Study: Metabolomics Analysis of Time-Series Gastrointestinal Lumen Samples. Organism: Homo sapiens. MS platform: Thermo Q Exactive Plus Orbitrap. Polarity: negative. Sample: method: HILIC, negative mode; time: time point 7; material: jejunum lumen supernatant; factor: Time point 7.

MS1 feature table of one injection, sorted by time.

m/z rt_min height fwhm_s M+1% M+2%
248.079 5.63 8.0e4 5 29 -
538.313 5.65 3.7e5 3 25 -
507.222 5.65 3.6e5 2 29 6
61.815 5.65 2.2e5 3 - -
133.013 5.65 1.6e5 4 - -
559.329 5.65 8.0e4 3 23 -
476.277 5.65 5.4e5 3 25 -
514.283 5.65 2.7e5 3 32 6
526.313 5.65 1.0e5 3 26 -
280.611 5.66 3.1e5 2 32 -
609.181 5.66 1.8e5 4 32 5
560.234 5.66 1.0e5 2 31 -
116.927 5.66 2.3e5 1 - -
385.113 5.66 1.6e5 5 - -
83.012 5.68 2.0e5 5 - -
452.277 5.68 1.3e5 3 22 -
100.002 5.68 8.7e4 34 - -
71.012 5.69 3.8e5 7 - -
305.012 5.69 1.5e5 36 - -
355.102 5.69 1.3e5 4 19 -
117.018 5.69 8.7e4 39 - -
140.984 5.69 7.9e4 4 - -
85.028 5.69 3.8e5 9 - -
319.139 5.69 2.3e5 3 16 -
365.035 5.69 2.0e5 10 - -
512.298 5.69 1.5e5 3 26 -
529.300 5.69 1.4e5 2 33 -
161.008 5.69 1.4e5 40 - -
252.571 5.69 1.0e5 3 31 -
474.261 5.69 9.6e4 3 28 -
310.115 5.70 2.0e5 3 12 -
207.050 5.70 1.3e5 31 - -
433.234 5.70 1.0e5 3 25 -
84.007 5.70 9.2e4 10 - -
65.013 5.70 1.7e5 4 - -
347.024 5.72 4.9e5 11 15 4
71.012 5.72 3.7e5 8 - -
145.013 5.72 2.2e5 37 7 -
154.035 5.72 2.1e5 18 - -
409.235 5.72 1.3e5 3 20 -
201.025 5.72 9.4e4 10 - -
236.004 5.72 8.6e4 34 - -
133.013 5.72 1.6e5 5 - -
115.919 5.72 1.5e5 30 - -
115.002 5.72 8.8e4 41 - -
115.013 5.72 8.3e4 7 - -
228.999 5.73 1.3e5 36 - -
194.044 5.74 8.0e4 4 - -
103.002 5.75 5.5e5 17 - -
276.035 5.75 4.7e5 35 - -
61.987 5.75 2.8e5 8 - -
258.025 5.75 2.6e5 31 12 -
83.012 5.75 2.1e5 3 - -
287.089 5.75 8.2e4 3 - -
254.014 5.76 5.0e5 36 - -
297.118 5.76 4.9e5 4 12 -
387.165 5.76 3.9e5 3 18 4
478.316 5.76 2.5e5 4 29 -
286.621 5.76 1.7e5 3 28 -
512.267 5.76 1.6e5 3 37 -
227.102 5.76 1.6e5 4 11 -
101.023 5.77 2.3e5 6 - -
83.012 5.77 1.9e5 6 - -
263.076 5.78 2.4e5 4 14 -
309.082 5.78 2.0e5 3 9 -
299.053 5.78 1.5e5 4 - -
140.984 5.78 9.6e4 7 - -
464.300 5.79 1.4e5 3 27 -
555.283 5.79 1.4e5 3 33 -
287.076 5.79 8.3e4 3 - -
65.013 5.80 2.2e5 10 - -
279.613 5.80 6.5e5 2 28 -
281.619 5.80 3.1e5 2 34 -
620.303 5.80 1.7e5 3 36 12
133.013 5.80 1.5e5 6 - -
482.292 5.80 8.4e4 2 24 -
114.029 5.81 2.1e5 3 - -
584.232 5.81 2.0e5 3 28 -
480.309 5.81 1.5e5 2 28 -
97.003 5.81 1.2e5 3 - -
72.992 5.81 8.2e4 21 - -
100.932 5.81 3.5e5 20 - -
250.071 5.81 1.3e5 4 14 -
478.293 5.82 2.2e5 2 29 -
116.927 5.83 3.4e5 10 - -
112.986 5.83 5.1e5 8 5 -
473.275 5.83 3.6e5 3 31 -
167.033 5.83 2.7e5 5 8 -
85.028 5.84 3.0e5 4 6 -
476.277 5.85 5.5e5 2 29 -
328.161 5.85 3.4e5 3 47 -
84.007 5.85 1.2e5 10 - -
315.107 5.85 8.9e4 3 - -
355.102 5.86 7.9e4 3 - -
452.277 5.87 5.6e5 2 22 -
87.007 5.87 2.2e5 31 - -
401.107 5.87 2.2e5 3 24 -
116.927 5.88 3.1e5 6 - -
514.283 5.88 1.9e5 3 27 -
83.012 5.88 1.6e5 4 - -
361.068 5.88 2.9e5 3 20 36
163.039 5.88 1.7e5 3 - -
342.239 5.88 1.5e5 8 18 -
325.092 5.88 9.2e4 3 - -
141.018 5.88 9.0e4 7 - -
572.324 5.89 1.1e5 3 36 -
261.061 5.90 5.1e5 6 14 -
311.139 5.90 1.5e5 3 24 -
489.269 5.90 1.2e5 2 24 -
171.028 5.90 1.0e5 7 - -
297.037 5.90 8.2e4 7 10 36
542.314 5.90 7.9e4 3 45 -
275.103 5.90 2.2e5 3 18 -
266.605 5.90 2.0e5 2 27 -
201.039 5.90 1.3e5 6 10 21
146.937 5.90 1.0e5 40 - -
441.160 5.91 4.3e5 3 20 6
296.099 5.91 2.6e5 3 11 -
431.131 5.91 1.3e5 3 21 33
140.984 5.91 1.0e5 6 - -
194.044 5.92 9.9e4 4 - -
101.023 5.93 1.7e5 2 - -
308.634 5.93 9.5e4 3 - -
253.092 5.94 8.9e4 4 - -
72.992 5.94 8.6e4 21 - -
61.987 5.94 3.4e5 13 - -
83.012 5.94 1.7e5 12 4 -
84.007 5.94 1.4e5 8 - -
163.060 5.94 1.4e5 4 - -
142.024 5.95 3.6e5 1 - -
116.927 5.95 3.4e5 2 - -
140.009 5.95 2.4e5 2 - -
115.919 5.95 1.4e5 20 - -
229.996 5.96 1.8e5 40 - -
133.013 5.96 1.7e5 2 - -
221.065 5.97 5.4e5 4 9 -
489.269 5.97 1.5e5 3 24 -
257.042 5.98 3.4e5 4 10 26
103.002 5.98 2.6e5 3 - -
101.023 5.98 2.1e5 4 - -
65.013 5.98 1.9e5 7 - -
61.987 5.99 2.9e5 2 - -
229.040 5.99 2.2e5 10 16 -
336.158 5.99 1.3e5 3 40 -
553.227 5.99 1.0e5 2 43 -
140.009 6.00 5.6e5 3 6 -
97.003 6.00 2.5e5 3 - -
214.995 6.00 2.0e5 36 - -
133.013 6.00 1.7e5 4 - -
479.063 6.00 1.2e5 5 17 -
114.029 6.00 1.2e5 7 - -
551.321 6.00 8.9e4 2 33 -
261.087 6.00 2.2e5 3 16 -
250.018 6.00 1.9e5 12 11 -
325.935 6.00 9.7e4 12 - -
285.995 6.00 8.5e4 12 - -
723.380 6.02 1.4e5 2 38 -
355.166 6.03 3.7e5 2 32 -
263.076 6.03 1.2e5 5 8 -
319.066 6.03 8.9e4 3 - -
263.103 6.03 4.8e5 3 15 -
65.013 6.03 1.4e5 2 - -
623.160 6.04 2.8e5 3 33 -
526.246 6.04 5.9e5 3 27 -
101.023 6.04 1.6e5 1 - -
721.364 6.05 8.2e4 2 - -
133.013 6.06 1.8e5 5 8 -
342.239 6.06 1.6e5 3 17 -
451.217 6.06 1.3e5 3 18 -
151.039 6.06 1.2e5 12 - -
461.165 6.06 8.7e4 2 27 -
116.927 6.06 3.6e5 6 - -
419.227 6.06 1.2e5 2 25 -
491.227 6.06 1.0e5 2 26 -
61.987 6.07 2.7e5 4 - -
94.979 6.07 2.2e5 1 - -
103.002 6.07 2.1e5 10 - -
215.055 6.08 1.1e5 4 - -
275.076 6.08 9.9e4 4 14 -
132.866 6.08 6.5e5 2 - -
473.144 6.08 4.1e5 4 24 5
328.161 6.08 2.2e5 3 33 -
289.056 6.08 2.1e5 6 16 -
489.212 6.08 8.0e4 3 31 -
65.013 6.09 1.8e5 4 - -
101.023 6.09 1.6e5 3 - -
94.979 6.10 3.5e5 2 - -
363.080 6.10 1.0e5 2 - -
215.019 6.10 1.0e5 4 - -
287.007 6.10 8.0e4 3 - -
277.055 6.10 3.6e5 12 - -
175.023 6.11 2.9e5 11 9 -
180.051 6.11 2.5e5 2 - -
465.248 6.11 1.6e5 2 22 -
191.055 6.11 1.0e5 33 - -
309.082 6.11 9.4e4 4 13 -
132.866 6.12 6.5e5 2 - -
299.053 6.12 1.1e5 4 19 27
84.007 6.12 1.0e5 10 - -
129.018 6.12 6.3e5 2 - -
112.985 6.12 5.1e5 9 - -
359.061 6.12 1.8e5 4 15 -
71.012 6.13 2.7e5 2 - -
435.149 6.13 1.5e5 3 18 -
195.086 6.13 1.1e5 4 - -
140.984 6.13 1.1e5 9 - -
190.927 6.13 1.1e5 41 - -
367.102 6.13 8.1e4 11 21 -
111.007 6.14 5.1e5 6 - -
100.932 6.14 3.2e5 8 - -
71.012 6.14 3.0e5 6 - -
160.840 6.14 2.2e5 14 3 103
101.023 6.14 2.2e5 8 - -
179.055 6.14 2.0e5 10 - -
133.013 6.14 1.6e5 2 - -
215.032 6.15 5.4e5 8 7 36
65.013 6.15 2.0e5 2 - -
544.312 6.15 8.6e4 4 37 -
443.155 6.16 1.5e5 3 23 -
151.060 6.16 6.5e5 4 6 -
187.037 6.16 2.6e5 4 6 38
197.065 6.16 2.0e5 4 7 -
301.092 6.16 8.8e4 3 - -
133.049 6.17 1.1e5 41 - -
159.028 6.17 9.2e4 8 - -
337.092 6.17 8.4e4 6 - -
443.191 6.17 8.3e4 3 25 -
623.160 6.18 5.9e5 3 30 8
435.197 6.18 3.8e5 4 17 4
61.987 6.18 3.0e5 6 - -
659.137 6.18 1.3e5 3 35 38
112.985 6.19 4.4e5 6 - -
528.262 6.19 3.1e5 3 34 -
112.986 6.19 2.9e5 3 - -
311.158 6.19 8.0e4 4 - -
185.021 6.20 3.4e5 7 - -
133.013 6.20 1.7e5 4 - -
113.023 6.20 1.4e5 12 - -
329.063 6.20 7.9e4 5 - -
132.866 6.21 6.0e5 3 - -
116.927 6.21 3.6e5 6 - -
437.120 6.21 2.6e5 2 18 35
140.009 6.21 1.5e5 2 - -
131.033 6.21 1.3e5 9 - -
187.018 6.21 1.2e5 6 - -
313.032 6.21 5.4e5 3 10 29
259.045 6.21 3.9e5 4 8 -
169.013 6.21 3.1e5 4 7 -
100.932 6.21 3.0e5 7 - -
149.044 6.21 3.0e5 8 6 -
195.050 6.21 2.9e5 7 7 -
340.051 6.21 1.3e5 3 - -
139.002 6.21 8.5e4 4 - -
521.233 6.21 8.0e4 2 - -
263.139 6.22 4.0e5 2 15 -
227.102 6.22 3.4e5 3 10 -
328.161 6.22 2.1e5 2 34 -
133.013 6.22 1.5e5 2 - -
284.124 6.22 1.5e5 3 - -
532.288 6.23 1.3e5 3 19 -
232.930 6.23 1.0e5 17 - -
527.295 6.24 8.9e4 2 - -
116.576 6.25 9.7e4 3 - -
116.328 6.25 3.1e5 3 - -
465.353 6.25 1.7e5 3 - -
656.326 6.25 1.6e5 2 - -
564.226 6.25 1.6e5 3 54 -
467.071 6.25 1.3e5 2 - -
116.326 6.25 6.5e5 3 - -
461.553 6.25 1.4e5 2 - -
500.277 6.26 1.9e5 3 - -
304.211 6.27 8.6e4 1 - -
122.084 6.28 1.4e5 2 - -
514.077 6.28 3.3e5 1 - -
526.247 6.28 1.7e5 3 - -
128.824 6.28 1.5e5 3 - -
514.494 6.29 4.0e5 2 - -
128.821 6.29 3.3e5 2 - -
262.619 6.29 1.2e5 3 - -
128.573 6.30 4.8e5 2 - -
514.059 6.30 3.1e5 1 - -
496.272 6.30 1.1e5 2 - -
169.832 6.31 2.6e5 1 - -
589.165 6.31 1.1e5 1 - -
134.893 6.31 8.7e4 1 - -
160.840 6.31 6.6e5 2 - -
162.837 6.31 6.2e5 2 - -
164.835 6.31 2.4e5 2 - -
167.835 6.31 1.9e5 1 - -
71.012 6.31 1.7e5 2 - -
199.804 6.31 1.5e5 1 - -
171.830 6.31 1.1e5 2 - -
257.818 6.31 3.1e5 2 - -
255.821 6.31 2.9e5 2 - -
197.807 6.31 2.5e5 2 - -
195.809 6.31 2.1e5 1 - -
61.987 6.31 1.2e5 2 - -
259.815 6.31 9.2e4 1 - -
99.007 6.32 4.1e5 1 - -
140.984 6.33 9.2e4 4 - -
132.866 6.33 6.1e5 2 - -
111.007 6.33 2.3e5 3 - -
65.013 6.33 2.2e5 16 - -
133.013 6.33 1.6e5 2 - -
161.008 6.33 1.2e5 32 - -
141.018 6.33 1.2e5 4 - -
448.306 6.33 9.7e4 20 - -
300.056 6.33 9.2e4 3 - -
116.927 6.34 2.4e5 3 - -
149.044 6.35 3.6e5 4 - -
165.075 6.35 3.6e5 4 7 -
512.267 6.35 2.2e5 2 31 -
201.052 6.35 1.3e5 5 - -
469.181 6.35 1.2e5 2 21 -
512.344 6.35 8.5e4 3 30 -
133.013 6.36 1.6e5 5 - -
184.079 6.36 2.2e5 3 9 -
171.028 6.36 1.7e5 8 10 -
262.064 6.36 1.6e5 7 - -
667.345 6.36 1.5e5 2 38 -
550.244 6.36 1.2e5 4 32 -
211.081 6.36 8.4e4 4 - -
149.044 6.37 3.6e5 2 - -
216.086 6.37 1.6e5 7 - -
316.166 6.37 1.3e5 2 20 -
462.285 6.38 2.8e5 3 34 -
437.238 6.38 2.6e5 3 20 -
328.223 6.39 3.0e5 3 17 -
116.927 6.39 2.6e5 2 - -
111.007 6.39 2.4e5 2 - -
61.987 6.39 2.1e5 4 - -
85.028 6.39 1.4e5 5 - -
115.919 6.39 1.1e5 7 - -
364.200 6.39 1.1e5 3 - -
87.007 6.39 1.5e5 6 - -
510.328 6.39 1.3e5 2 29 -
101.023 6.40 1.2e5 7 - -
287.611 6.41 6.5e5 3 32 -
267.073 6.41 5.0e5 3 10 -
328.150 6.41 8.3e4 3 - -
195.050 6.42 4.0e5 20 - -
276.035 6.42 1.4e5 16 - -
140.984 6.42 1.0e5 5 - -
112.984 6.42 4.9e5 8 - -
61.987 6.42 2.8e5 1 - -
101.023 6.42 1.6e5 3 - -
99.007 6.43 6.3e5 4 6 -
149.044 6.43 4.3e5 15 - -
142.024 6.43 1.4e5 15 - -
219.013 6.43 1.1e5 31 - -
111.007 6.44 3.6e5 3 - -
61.987 6.44 3.4e5 7 - -
500.267 6.44 1.9e5 2 25 4
157.035 6.44 1.9e5 21 - -
103.002 6.44 1.4e5 16 - -
519.076 6.44 1.3e5 3 20 -
193.034 6.44 9.7e4 33 - -
160.840 6.44 3.6e5 4 - -
71.012 6.44 3.2e5 17 - -
261.127 6.45 1.6e5 3 - -
136.862 6.46 2.1e5 34 - -
131.033 6.46 1.8e5 21 - -
578.245 6.46 6.0e5 2 31 11
600.227 6.46 1.4e5 2 32 12
289.616 6.46 1.1e5 2 39 -
146.937 6.46 8.9e4 31 - -
200.055 6.46 8.6e4 9 - -
101.023 6.47 1.3e5 2 - -
462.285 6.47 1.1e5 3 31 -
371.001 6.48 1.7e5 3 12 39
112.984 6.49 5.3e5 5 - -
115.919 6.49 1.3e5 9 - -
84.007 6.49 7.9e4 19 - -
134.864 6.50 5.5e5 34 - -
142.997 6.50 5.5e5 13 6 -
331.066 6.50 4.6e5 3 16 -
215.032 6.50 3.6e5 15 - -
111.007 6.50 3.6e5 6 - -
187.018 6.50 2.8e5 15 - -
299.053 6.50 2.7e5 5 - -
208.985 6.50 2.5e5 19 8 -
254.014 6.50 2.5e5 23 - -
263.076 6.50 1.9e5 5 12 -
113.023 6.50 1.8e5 17 - -
217.034 6.50 1.8e5 4 6 26
337.092 6.50 1.5e5 20 19 -
367.102 6.50 1.4e5 16 - -
349.076 6.50 1.3e5 18 - -
101.023 6.50 1.3e5 3 - -
309.082 6.50 1.3e5 5 12 -
467.263 6.50 1.2e5 3 20 -
367.033 6.50 1.1e5 2 - -
145.013 6.50 9.9e4 26 - -
102.955 6.50 9.5e4 7 - -
552.329 6.50 9.3e4 2 - -
217.047 6.51 1.2e5 15 - -
343.102 6.51 3.9e5 3 17 -
217.029 6.51 1.2e5 14 - -
228.999 6.51 1.1e5 22 - -
83.012 6.51 9.1e4 22 - -
